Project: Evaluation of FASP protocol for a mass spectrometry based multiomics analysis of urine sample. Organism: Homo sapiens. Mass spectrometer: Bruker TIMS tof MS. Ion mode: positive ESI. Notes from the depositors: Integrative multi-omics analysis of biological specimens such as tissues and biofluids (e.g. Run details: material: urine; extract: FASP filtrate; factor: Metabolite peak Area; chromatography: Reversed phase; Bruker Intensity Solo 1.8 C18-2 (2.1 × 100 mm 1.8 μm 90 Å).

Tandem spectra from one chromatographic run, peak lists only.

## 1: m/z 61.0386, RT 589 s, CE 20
46.322 999
49.917 999

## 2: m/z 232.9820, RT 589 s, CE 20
41.038 767
41.226 110
47.245 122
51.022 512
57.032 621
58.165 256
65.743 110
69.378 110
76.567 110
129.071 548
159.117 999
160.039 634
173.149 475
174.064 426

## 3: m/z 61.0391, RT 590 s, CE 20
47.279 999

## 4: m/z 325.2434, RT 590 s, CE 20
43.018 999
45.033 613
53.037 659
67.054 829
88.047 568
117.070 613
143.070 613
143.085 568
147.115 783
192.133 624
203.068 613
207.026 659
227.178 601
272.200 726

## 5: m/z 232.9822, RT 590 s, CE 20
41.038 867
53.038 749
69.069 617
73.066 632
76.020 705
94.075 999
95.084 838
119.083 823
145.098 691
149.057 867
160.050 720
161.086 588
199.120 793
232.986 514

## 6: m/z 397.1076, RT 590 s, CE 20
43.054 344
45.033 630
57.033 378
57.069 485
58.065 369
60.076 335
115.053 679
123.041 495
143.047 931
161.057 999
166.083 354
203.068 373
223.166 703
271.150 383

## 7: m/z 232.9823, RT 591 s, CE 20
53.039 446
55.018 606
55.053 446
65.039 723
69.068 999
83.015 330
91.058 244
103.053 446
104.061 287
114.945 404
135.044 308
167.084 383
173.128 319
232.981 383

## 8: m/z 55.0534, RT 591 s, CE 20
40.936 999

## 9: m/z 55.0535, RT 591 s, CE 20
53.766 999

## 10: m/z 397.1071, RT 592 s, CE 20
46.063 408
57.034 625
61.040 550
71.083 686
115.054 415
123.043 489
123.115 415
133.100 435
143.047 523
147.911 387
161.059 999
173.058 544
191.069 387
203.066 544

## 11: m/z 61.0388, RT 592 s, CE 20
48.086 999
52.864 999
52.901 999

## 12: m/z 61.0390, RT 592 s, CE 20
52.748 999
54.978 999
56.291 999

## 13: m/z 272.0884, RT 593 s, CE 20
55.054 171
57.071 157
69.069 150
115.053 999
135.042 130
135.113 133
147.112 168
157.119 123
159.112 178
185.109 113
197.096 116
201.050 554
201.063 192
254.246 178

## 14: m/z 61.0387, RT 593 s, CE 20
44.947 999
51.565 999
53.377 999

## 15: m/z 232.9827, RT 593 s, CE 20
47.451 195
48.716 195
49.385 195
55.053 261
57.033 782
69.069 782
81.068 717
107.082 999
146.080 673
153.026 586
157.098 695
164.044 673
173.056 999
176.078 977

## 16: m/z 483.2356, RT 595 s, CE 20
123.042 45
196.167 71
306.202 999
307.205 183
483.239 41

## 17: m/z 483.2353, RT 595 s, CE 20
86.093 100
99.006 43
133.083 49
177.038 56
306.202 999
307.181 44
307.205 213
309.143 46

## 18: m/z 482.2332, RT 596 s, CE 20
45.032 46
55.055 41
85.026 43
123.044 73
305.169 44
305.193 61
306.202 999
307.207 59
334.141 55
482.230 48

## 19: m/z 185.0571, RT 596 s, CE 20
41.040 419
43.984 111
51.021 592
51.773 111
53.040 641
58.865 111
77.037 542
126.046 419
127.051 740
129.067 271
155.048 592
155.083 629
158.067 728
185.057 999

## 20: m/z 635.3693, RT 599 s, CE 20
329.179 999
330.182 163

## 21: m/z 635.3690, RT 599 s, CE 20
329.179 999
330.182 161

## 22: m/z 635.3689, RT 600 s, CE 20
329.179 999
330.184 205

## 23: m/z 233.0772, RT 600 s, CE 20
41.038 469
43.017 427
51.022 319
55.054 999
58.037 273
67.053 273
107.083 427
129.066 335
132.056 299
148.086 263
168.081 273
173.056 737
177.051 283
186.059 500

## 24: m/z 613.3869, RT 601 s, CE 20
108.078 40
122.095 194
164.105 88
180.100 370
181.107 61
182.115 884
183.118 73
247.176 216
248.180 73
289.185 42
305.183 156
307.197 999
308.201 236
309.202 63

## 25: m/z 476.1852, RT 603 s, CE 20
55.057 408
57.032 655
141.067 746
145.062 446
164.105 591
169.063 510
197.055 677
215.069 693
259.131 403
281.222 376
283.169 387
300.153 537
302.175 537
476.186 999

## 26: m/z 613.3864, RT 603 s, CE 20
122.095 121
126.090 98
148.070 46
180.100 261
181.108 99
182.115 712
183.120 92
185.130 54
197.079 64
247.179 213
248.180 86
307.198 999
308.200 179
525.548 50

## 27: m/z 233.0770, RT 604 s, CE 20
41.038 446
43.017 378
55.054 514
65.003 534
95.046 427
104.059 485
115.053 572
120.085 679
141.068 378
149.056 437
155.081 485
159.113 495
173.059 999
215.100 689

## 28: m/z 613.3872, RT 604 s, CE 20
83.084 59
106.063 55
122.095 178
136.109 71
180.101 109
182.115 999
220.129 58
247.177 440
289.187 143
305.182 110
306.185 81
307.197 890
308.200 169
329.189 56

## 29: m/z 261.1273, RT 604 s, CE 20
53.037 584
56.056 538
70.943 461
93.067 661
95.084 645
133.064 476
135.113 876
151.071 768
156.012 845
201.106 692
215.141 553
245.148 384
261.128 999

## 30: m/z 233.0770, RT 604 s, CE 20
42.034 533
43.016 999
55.017 493
55.934 533
67.053 639
69.032 519
115.052 853
118.070 466
146.074 786
149.080 773
152.997 586
156.080 653
173.058 599
215.065 759

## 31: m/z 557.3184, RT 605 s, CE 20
44.069 265
59.049 212
95.084 155
130.047 459
137.095 212
149.128 148
175.105 272
191.142 169
233.184 166
257.208 173
274.263 198
382.280 155
452.281 187
557.318 999

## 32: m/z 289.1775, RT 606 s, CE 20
44.048 338
55.016 260
57.072 245
61.038 367
65.038 245
70.064 304
74.030 235
115.053 436
129.070 343
142.004 289
171.042 504
201.051 999
201.065 313
243.113 338

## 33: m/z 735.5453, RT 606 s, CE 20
274.270 999
275.275 99

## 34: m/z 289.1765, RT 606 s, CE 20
43.017 255
43.054 430
45.044 251
55.053 247
115.052 999
134.103 268
141.067 309
143.047 380
151.075 761
161.132 238
173.056 242
201.054 727
202.059 351
271.164 322

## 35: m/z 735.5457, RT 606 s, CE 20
274.270 999
275.275 239

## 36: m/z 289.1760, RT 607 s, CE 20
43.018 148
43.054 355
45.034 232
55.019 131
55.054 249
113.975 131
115.052 999
116.057 180
123.080 180
140.067 143
147.042 153
151.072 138
201.054 456
211.023 145

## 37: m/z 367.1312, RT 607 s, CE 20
55.054 909
57.070 999
67.053 581
113.041 672
115.052 344
121.097 410
151.109 336
153.068 328
156.085 369
160.058 328
199.020 385
231.171 352
251.089 459
311.128 540

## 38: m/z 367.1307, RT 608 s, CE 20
43.018 323
45.032 407
56.049 415
85.026 284
157.015 307
171.046 277
181.016 338
186.019 346
193.048 269
199.018 999
199.144 377
248.152 307
271.059 284
275.122 400

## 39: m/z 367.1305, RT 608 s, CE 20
60.081 999
61.039 780
95.047 281
123.024 281
162.133 552
191.102 666
217.028 489
222.144 427
257.898 281
268.146 635
295.204 510
322.182 177

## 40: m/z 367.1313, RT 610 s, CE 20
41.000 647
53.038 577
60.080 900
83.056 859
122.071 605
157.048 802
167.116 647
191.104 830
199.018 999
227.142 647
250.138 788
302.137 830
307.140 647
313.260 605

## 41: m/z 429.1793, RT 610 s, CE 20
45.032 94
108.024 122
137.093 139
193.120 127
197.131 108
206.886 110
213.162 257
218.091 96
233.187 144
237.145 103
253.140 154
287.190 146
348.209 106
429.180 999

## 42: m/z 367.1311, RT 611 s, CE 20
76.038 335
85.026 335
103.052 253
124.995 240
151.075 253
191.103 322
196.122 253
199.018 999
245.110 272
268.148 594
269.222 316
293.091 316
315.193 259
333.127 234

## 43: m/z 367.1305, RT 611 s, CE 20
41.037 872
43.059 402
61.039 774
67.054 597
95.081 411
131.084 509
163.002 372
181.011 607
184.071 392
191.087 450
199.018 490
246.153 392
268.148 999
274.087 500

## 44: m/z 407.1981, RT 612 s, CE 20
56.963 644
58.064 943
60.079 621
61.010 999
74.058 633
97.105 644
145.068 688
163.149 611
189.051 611
189.121 721
222.971 611
254.150 833
365.191 644
407.198 744

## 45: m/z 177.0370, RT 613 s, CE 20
41.038 999
67.053 666
98.901 214
103.179 214
105.675 214
111.568 214
113.021 738
120.066 214
124.402 214
140.117 214
161.066 214

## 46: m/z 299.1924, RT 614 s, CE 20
41.039 342
43.017 243
45.033 308
57.033 198
69.068 999
85.052 175
107.082 215
109.110 168
116.060 209
130.048 308
153.157 188
154.070 250
205.152 188
235.132 236

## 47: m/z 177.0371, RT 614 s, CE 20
62.720 270
90.754 243
91.069 243
100.754 243
103.332 243
107.642 243
111.797 243
115.331 243
120.079 999
124.079 243

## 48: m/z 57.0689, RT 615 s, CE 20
41.739 999

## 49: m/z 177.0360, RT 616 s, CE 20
55.018 633
65.038 999
73.954 682
116.207 150
122.015 150
147.196 150
175.069 150

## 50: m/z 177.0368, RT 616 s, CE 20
45.032 999
69.069 342

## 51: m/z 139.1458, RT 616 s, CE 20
53.038 333
56.059 999
84.936 187
125.865 187
135.889 187

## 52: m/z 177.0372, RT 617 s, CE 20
65.038 999

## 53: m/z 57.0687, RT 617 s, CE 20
40.337 999
41.796 999
46.830 999
50.630 999
52.620 999

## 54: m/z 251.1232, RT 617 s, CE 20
41.038 230
45.032 279
53.042 285
56.963 323
57.070 999
67.053 285
76.951 267
95.083 267
120.083 515
165.066 254
193.097 242
193.131 248
197.127 273
233.187 261

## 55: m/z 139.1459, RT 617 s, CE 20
48.490 195
49.730 195
51.339 195
52.492 195
55.057 999
57.840 195
62.163 195
62.760 195
85.235 195
97.378 195
106.994 195
116.572 195

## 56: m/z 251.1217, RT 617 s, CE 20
55.017 891
55.053 522
60.985 907
109.064 538
109.100 630
118.962 999
119.083 569
129.070 584
135.080 584
159.113 860
179.072 507
191.072 507
191.140 661
192.108 569

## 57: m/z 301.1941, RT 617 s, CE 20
45.032 246
54.012 190
56.054 251
100.038 311
129.066 181
130.050 316
135.055 251
141.071 297
144.086 256
159.117 223
160.049 195
175.075 451
203.153 190
301.194 999

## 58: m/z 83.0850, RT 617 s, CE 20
44.025 999
44.341 999
44.822 999
46.085 999
55.830 999
64.778 999
66.725 999
72.936 999
74.499 999

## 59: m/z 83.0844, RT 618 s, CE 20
40.968 999
42.242 219
43.455 219
44.300 219
47.871 219
51.773 219
58.477 219
61.068 219
65.295 219
75.905 219

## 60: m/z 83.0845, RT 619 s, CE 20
41.180 128
51.556 143
55.052 999
63.361 128
65.827 128
73.819 128
77.967 128

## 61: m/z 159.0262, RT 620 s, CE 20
55.054 999
56.942 695
69.033 977
88.008 195
116.944 195
121.003 195
135.959 195
152.056 195

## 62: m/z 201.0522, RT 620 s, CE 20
40.046 176
40.954 176
42.379 176
42.534 176
46.213 176
50.452 176
54.233 176
55.934 685
58.961 176
63.519 176
103.054 411
107.395 196
128.060 999
186.102 646

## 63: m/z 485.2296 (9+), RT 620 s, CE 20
41.039 123
45.033 223
46.064 135
55.053 128
57.068 205
133.099 106
156.098 110
179.142 115
255.169 121
257.220 110
275.236 126
309.200 999
485.235 157
487.224 157

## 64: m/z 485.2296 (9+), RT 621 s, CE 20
44.049 206
89.059 233
121.104 167
145.100 187
174.135 203
291.071 226
308.191 272
309.200 999
310.203 252
311.194 331
311.208 193
485.228 439
487.225 262
488.234 200

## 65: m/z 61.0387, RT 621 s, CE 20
53.785 999
56.395 999
58.523 999

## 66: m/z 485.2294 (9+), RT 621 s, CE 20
43.054 205
45.034 270
57.070 121
123.113 119
154.059 119
209.128 109
214.114 136
257.224 176
307.126 107
309.199 999
311.196 300
485.227 320
487.162 151
487.223 232

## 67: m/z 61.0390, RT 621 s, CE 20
43.659 999
52.608 999
52.940 999

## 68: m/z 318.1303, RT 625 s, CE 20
43.053 92
55.053 192
57.069 93
59.049 82
77.039 82
88.038 85
115.052 580
121.060 97
163.149 110
181.097 85
187.146 98
201.051 999
202.055 122
203.115 87

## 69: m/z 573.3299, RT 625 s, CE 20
61.039 109
141.017 105
161.129 113
168.109 59
175.145 86
197.077 210
257.222 999
258.226 73
273.218 59
276.236 101
283.241 272
301.247 150
301.269 57
433.256 103

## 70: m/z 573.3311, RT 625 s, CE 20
61.040 71
84.098 45
128.063 42
141.016 72
147.113 119
163.145 41
257.222 999
258.227 62
275.227 50
283.238 124
284.241 58
433.259 49
459.266 47

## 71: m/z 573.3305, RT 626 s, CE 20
135.115 78
141.017 83
147.114 89
175.144 95
257.224 999
258.228 72
283.240 91
301.249 102
433.256 86
477.277 82

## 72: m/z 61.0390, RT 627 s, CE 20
41.900 999
47.071 999
49.879 999
53.416 999
58.646 999

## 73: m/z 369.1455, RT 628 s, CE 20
55.054 841
57.068 824
61.039 736
62.062 876
91.053 876
131.050 946
131.073 561
134.067 859
165.161 999
175.072 701
193.122 859
199.019 613
227.126 613
255.205 824

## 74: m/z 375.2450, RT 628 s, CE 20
40.962 138
67.052 119
117.067 104
141.017 110
165.125 138
185.092 113
200.148 90
202.083 166
209.080 87
218.994 113
225.124 93
241.191 130
341.243 152
375.246 999

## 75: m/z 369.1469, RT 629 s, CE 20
43.053 563
61.041 563
85.026 746
85.099 732
97.989 591
134.101 732
146.059 591
154.076 549
165.090 788
166.083 999
181.032 859
183.152 577
193.118 886
281.121 647

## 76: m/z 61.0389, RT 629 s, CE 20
49.919 999

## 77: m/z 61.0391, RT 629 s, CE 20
49.415 999
58.607 999

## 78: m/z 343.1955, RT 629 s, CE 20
55.056 858
56.964 624
57.033 593
126.053 624
131.083 655
163.146 671
167.071 624
182.114 858
196.080 999
219.077 858
251.176 609
257.111 515
281.225 655
299.011 546

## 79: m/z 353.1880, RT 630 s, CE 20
59.047 999
61.040 736
73.027 684
123.307 981
159.006 824
183.077 841
227.140 789
254.194 701
261.140 701
265.017 719
274.160 754
288.169 701
305.078 964
353.190 841

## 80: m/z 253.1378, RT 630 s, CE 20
40.647 147
67.053 852
81.068 540
115.051 655
117.068 737
121.065 999
137.077 737
141.067 753
166.075 311
174.130 720
185.004 573
187.144 328
197.129 459
217.114 344

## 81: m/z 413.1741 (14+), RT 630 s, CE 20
43.053 999
45.031 363
55.054 377
116.068 398
131.083 377
136.986 370
195.133 496
202.081 391
219.133 608
237.145 803
271.153 552
378.192 433
413.170 643
723.118 510

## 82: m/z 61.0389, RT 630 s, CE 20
40.711 999
58.266 999

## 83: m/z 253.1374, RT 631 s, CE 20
45.032 389
55.018 452
57.068 515
81.067 999
91.051 673
119.084 725
121.100 442
129.065 558
148.118 442
157.098 410
179.140 389
197.103 305
197.129 337
212.152 305

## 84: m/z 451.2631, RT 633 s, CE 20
55.053 622
61.038 639
123.007 802
145.098 720
176.146 672
189.053 737
191.034 672
221.223 655
257.170 672
257.225 639
345.165 639
363.180 786
374.129 999
410.291 720

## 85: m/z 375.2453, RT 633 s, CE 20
55.055 232
121.062 245
125.023 199
128.059 170
137.113 158
142.077 162
150.952 274
165.084 178
178.131 162
189.159 216
283.164 220
318.083 232
339.263 174
375.248 999

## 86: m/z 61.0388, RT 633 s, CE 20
54.671 999

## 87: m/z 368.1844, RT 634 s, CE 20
45.033 647
55.053 999
61.039 302
65.038 432
67.052 333
69.068 253
124.004 222
129.993 395
186.966 240
199.019 567
218.037 370
234.052 228
234.078 296
269.112 290

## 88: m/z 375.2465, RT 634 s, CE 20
55.053 396
133.062 196
146.026 152
147.112 152
153.161 240
158.068 176
162.857 163
165.089 549
204.106 190
207.171 186
243.128 152
283.164 278
317.175 159
375.246 999

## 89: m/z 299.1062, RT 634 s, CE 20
41.038 414
53.037 609
57.069 804
69.069 999
75.029 366
83.049 422
86.059 325
91.052 463
127.143 398
141.127 341
212.064 390
229.119 325
281.118 349
299.107 349

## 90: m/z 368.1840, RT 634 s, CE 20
41.055 585
43.018 385
44.049 457
45.033 999
55.054 657
61.038 414
69.068 392
84.045 442
130.064 357
134.058 464
160.056 400
240.102 371
254.841 478
368.184 435

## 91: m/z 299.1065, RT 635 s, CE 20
41.038 359
43.016 301
45.033 461
46.064 352
57.070 435
74.024 327
81.070 410
129.065 230
130.048 999
148.986 237
171.114 237
213.159 378
215.143 237
299.106 416
